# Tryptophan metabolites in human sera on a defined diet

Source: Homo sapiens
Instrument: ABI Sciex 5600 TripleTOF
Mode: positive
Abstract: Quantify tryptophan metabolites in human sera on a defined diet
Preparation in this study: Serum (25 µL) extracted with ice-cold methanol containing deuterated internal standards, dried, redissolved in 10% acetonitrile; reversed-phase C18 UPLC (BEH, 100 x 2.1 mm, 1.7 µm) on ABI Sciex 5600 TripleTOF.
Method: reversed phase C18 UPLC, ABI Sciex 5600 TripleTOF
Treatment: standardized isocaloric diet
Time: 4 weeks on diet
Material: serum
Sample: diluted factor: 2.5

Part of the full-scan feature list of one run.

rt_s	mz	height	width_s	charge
88	159.130	8.4e1	23	-
88	147.095	6.9e1	18	-
90	291.106	7.0e2	14	-
90	258.994	3.5e2	14	-
90	154.100	3.4e2	28	-
90	100.084	3.1e2	16	-
90	307.083	2.6e2	14	-
90	253.148	2.5e2	16	-
90	327.119	1.7e2	46	-
90	326.164	1.5e2	7	-
90	176.086	1.4e2	25	-
90	147.128	1.4e2	41	-
90	195.138	1.2e2	37	-
90	131.703	1.1e2	9	-
90	129.066	1.1e2	16	-
90	146.095	1.0e2	14	-
90	120.093	9.2e1	44	-
90	153.108	7.8e1	18	-
90	161.112	7.4e1	46	-
90	167.088	7.2e1	18	-
90	170.099	6.7e1	16	-
90	216.078	5.8e1	12	-
94	341.137	2.3e2	67	-
94	156.084	1.5e2	18	-
94	181.072	1.4e2	16	-
94	139.053	9.0e1	32	-
94	160.150	9.0e1	30	-
94	212.069	8.3e1	25	-
94	232.142	6.5e1	21	-
94	128.046	6.4e1	37	-
97	84.051	8.4e2	9	-
97	152.073	5.1e2	11	-
97	215.040	4.1e2	23	-
97	139.016	3.1e2	16	-
97	284.132	2.9e2	9	-
97	129.031	2.0e2	18	-
97	111.017	2.0e2	18	-
97	231.111	1.9e2	18	-
97	101.032	1.3e2	14	-
97	281.957	1.3e2	44	-
